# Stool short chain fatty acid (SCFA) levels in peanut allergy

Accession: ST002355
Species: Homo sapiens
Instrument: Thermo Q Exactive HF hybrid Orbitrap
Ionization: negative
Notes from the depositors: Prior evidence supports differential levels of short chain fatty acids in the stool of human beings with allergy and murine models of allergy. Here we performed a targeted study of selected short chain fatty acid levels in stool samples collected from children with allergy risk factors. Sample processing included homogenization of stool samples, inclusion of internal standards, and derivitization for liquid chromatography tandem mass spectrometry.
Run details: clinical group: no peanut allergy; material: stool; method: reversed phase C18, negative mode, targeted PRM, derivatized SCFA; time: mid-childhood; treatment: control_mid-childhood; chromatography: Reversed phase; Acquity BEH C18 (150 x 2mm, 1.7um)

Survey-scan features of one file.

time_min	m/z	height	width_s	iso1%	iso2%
8.57	271.105	3.5e4	3	-	-
8.57	196.083	3.1e4	6	-	-
8.57	191.019	3.8e4	13	-	-
8.57	273.074	2.6e4	2	-	-
8.58	350.149	3.6e4	3	-	-
8.58	171.040	3.5e4	4	-	-
8.58	178.948	3.2e4	6	-	-
8.58	308.100	2.6e4	2	-	-
8.58	365.148	3.4e4	8	-	-
8.59	241.073	4.4e4	22	-	-
8.59	417.117	4.2e4	6	-	-
8.59	357.143	4.2e4	17	-	-
8.59	298.142	3.9e4	4	-	-
8.59	295.131	3.5e4	5	-	-
8.59	358.127	3.4e4	4	-	-
8.59	332.112	3.2e4	2	-	-
8.59	202.082	3.1e4	8	-	-
8.59	185.067	3.1e4	8	-	-
8.59	324.133	3.1e4	6	-	-
8.59	199.083	3.0e4	5	-	-
8.59	279.121	3.0e4	6	-	-
8.60	349.117	3.5e4	7	-	-
8.60	218.057	2.8e4	6	-	-
8.60	186.044	2.7e4	4	-	-
8.62	185.058	4.0e4	4	-	-
8.62	189.061	3.2e4	3	-	-
8.62	178.948	2.7e4	2	-	-
8.62	295.131	3.7e4	3	-	-
8.62	290.116	2.9e4	1	-	-
8.62	210.063	2.7e4	2	-	-
8.62	251.090	4.1e4	9	-	-
8.62	300.110	4.1e4	8	-	-
8.62	209.058	3.8e4	10	-	-
8.62	251.069	3.6e4	3	-	-
8.62	280.132	3.4e4	2	-	-
8.62	178.977	3.4e4	13	-	-
8.62	198.067	3.2e4	3	-	-
8.62	362.149	3.0e4	4	-	-
8.63	291.085	2.7e4	3	-	-
8.64	195.977	3.2e4	4	-	-
8.65	174.025	2.8e4	3	-	-
8.66	282.100	4.2e4	16	-	-
8.66	295.116	3.5e4	2	-	-
8.66	231.063	3.5e4	8	-	-
8.66	280.132	3.5e4	3	-	-
8.66	310.116	3.3e4	2	-	-
8.66	199.083	3.2e4	2	-	-
8.66	189.061	3.0e4	2	-	-
8.67	230.078	3.1e4	3	-	-
8.67	227.057	4.3e4	12	-	-
8.67	345.132	3.8e4	5	-	-
8.67	185.066	3.0e4	1	-	-
8.67	276.074	2.9e4	2	-	-
8.67	241.050	3.9e4	17	-	-
8.68	236.929	3.5e4	6	-	-
8.68	173.925	3.3e4	9	-	-
8.69	325.184	3.5e4	10	-	-
8.69	191.019	3.2e4	3	-	-
8.70	281.090	3.6e4	2	-	-
8.70	196.083	3.6e4	2	-	-
8.70	378.144	3.4e4	5	-	-
8.70	199.083	4.1e4	2	-	-
8.70	233.115	3.9e4	17	-	-
8.70	198.067	3.9e4	4	-	-
8.70	298.142	3.8e4	12	-	-
8.70	322.142	3.7e4	2	-	-
8.70	229.109	3.3e4	4	-	-
8.70	180.088	3.3e4	2	-	-
8.71	255.110	3.6e4	3	-	-
8.71	281.950	3.5e4	4	-	-
8.71	290.101	3.2e4	13	-	-
8.71	232.914	3.0e4	3	-	-
8.72	249.074	4.7e4	2	-	-
8.72	212.983	4.2e4	8	-	-
8.72	172.072	4.1e4	12	-	-
8.72	332.112	3.9e4	3	-	-
8.72	310.116	3.9e4	2	-	-
8.72	291.085	3.7e4	3	-	-
8.72	185.067	3.2e4	3	-	-
8.72	356.148	3.2e4	7	-	-
8.72	188.067	3.4e4	4	-	-
8.72	198.041	3.3e4	1	-	-
8.74	205.966	4.1e4	28	-	-
8.74	175.051	3.7e4	3	-	-
8.75	337.153	3.7e4	5	-	-
8.75	348.133	4.8e4	26	-	-
8.75	305.137	4.7e4	7	-	-
8.75	251.069	4.7e4	5	-	-
8.75	161.065	4.6e4	5	-	-
8.75	174.049	4.5e4	24	-	-
8.75	262.085	4.4e4	3	-	-
8.75	362.149	4.3e4	3	-	-
8.75	259.131	4.3e4	14	-	-
8.75	378.143	4.3e4	3	-	-
8.75	279.121	4.2e4	3	-	-
8.75	324.133	4.1e4	6	-	-
8.75	299.101	4.1e4	4	-	-
8.75	290.101	4.0e4	4	-	-
8.75	335.111	4.0e4	3	-	-
8.75	170.035	3.9e4	5	-	-
8.75	329.137	3.8e4	8	-	-
8.75	308.100	3.5e4	11	-	-
8.75	319.106	3.5e4	4	-	-
8.76	305.127	4.8e4	21	-	-
8.76	277.094	4.1e4	14	-	-
8.76	227.057	3.7e4	4	-	-
8.77	234.088	3.3e4	5	-	-
8.78	310.931	3.8e4	15	-	-
8.79	310.160	3.8e4	4	-	-
8.79	281.950	3.0e4	5	-	-
8.79	202.081	4.1e4	7	-	-
8.79	173.925	3.1e4	1	-	-
8.80	423.083	3.7e4	4	-	-
8.80	455.094	2.9e4	2	-	-
8.80	198.067	4.1e4	5	-	-
8.80	185.058	3.4e4	3	-	-
8.80	364.128	3.3e4	3	-	-
8.81	362.149	4.6e4	3	-	-
8.81	175.051	4.3e4	8	-	-
8.81	249.074	4.1e4	4	-	-
8.81	341.112	4.0e4	10	-	-
8.81	281.090	3.9e4	3	-	-
8.81	292.132	3.6e4	3	-	-
8.81	360.143	3.5e4	3	-	-
8.82	233.984	4.2e4	60	-	-
8.82	240.074	3.6e4	3	-	-
8.83	280.132	4.4e4	7	-	-
8.83	238.110	4.3e4	9	-	-
8.83	349.117	4.1e4	5	-	-
8.83	318.121	3.9e4	12	-	-
8.83	281.127	3.7e4	8	-	-
8.83	186.044	3.4e4	5	-	-
8.83	205.966	4.7e4	7	-	-
8.84	266.079	4.1e4	16	-	-
8.84	356.148	4.5e4	2	-	-
8.84	199.083	3.9e4	4	-	-
8.85	163.025	4.5e4	7	-	-
8.85	296.100	4.1e4	5	-	-
8.85	347.138	4.0e4	15	-	-
8.85	277.009	4.2e4	5	-	-
8.85	194.924	3.4e4	3	-	-
8.87	227.057	4.7e4	9	-	-
8.87	273.074	4.5e4	8	-	-
8.87	229.109	4.4e4	10	-	-
8.87	170.035	3.8e4	3	-	-
8.87	291.100	3.4e4	4	-	-
8.87	173.925	3.4e4	3	-	-
8.87	326.101	4.8e4	19	-	-
8.87	363.133	4.3e4	24	-	-
8.87	263.115	4.1e4	10	-	-
8.88	213.063	4.3e4	12	-	-
8.88	189.060	3.9e4	7	-	-
8.88	349.117	3.5e4	2	-	-
8.89	205.092	4.3e4	8	-	-
8.89	241.050	3.5e4	9	-	-
8.89	167.035	4.8e4	12	-	-
8.89	254.069	4.7e4	38	-	-
8.89	202.081	4.7e4	9	-	-
8.89	231.063	4.6e4	12	-	-
8.89	356.148	4.5e4	14	-	-
8.89	199.083	4.5e4	5	-	-
8.89	290.116	4.3e4	2	-	-
8.89	381.143	4.0e4	7	-	-
8.90	177.066	4.8e4	16	-	-
8.90	233.115	4.6e4	14	-	-
8.90	172.072	4.5e4	5	-	-
8.90	354.143	4.4e4	3	-	-
8.90	156.031	4.3e4	27	-	-
8.90	324.133	4.3e4	9	-	-
8.90	240.074	4.1e4	2	-	-
8.90	274.131	4.0e4	4	-	-
8.90	322.142	3.8e4	17	-	-
8.90	193.061	3.6e4	3	-	-
8.91	218.057	4.1e4	7	-	-
8.92	299.101	3.8e4	3	-	-
8.92	259.131	4.5e4	3	-	-
8.92	350.148	4.2e4	14	-	-
8.92	244.103	3.7e4	1	-	-
8.92	151.025	3.7e4	4	-	-
8.92	360.143	3.6e4	2	-	-
8.92	229.092	3.4e4	4	-	-
8.93	211.039	4.4e4	3	-	-
8.94	344.111	4.2e4	7	-	-
8.94	166.924	3.7e4	4	-	-
8.95	231.063	4.3e4	5	-	-
8.96	277.009	4.5e4	15	-	-
8.96	175.959	4.3e4	11	-	-
8.96	164.956	3.8e4	3	-	-
8.97	303.914	3.9e4	5	-	-
8.97	282.100	4.1e4	3	-	-
8.97	230.078	3.9e4	5	-	-
8.97	212.983	3.8e4	6	-	-
8.98	239.115	4.4e4	3	-	-
8.98	160.087	4.0e4	4	-	-
8.98	263.115	3.8e4	2	-	-
8.98	199.039	4.1e4	5	-	-
8.98	161.065	3.5e4	2	-	-
9.00	213.063	4.8e4	6	-	-
9.00	296.100	4.7e4	5	-	-
9.00	279.121	4.5e4	10	-	-
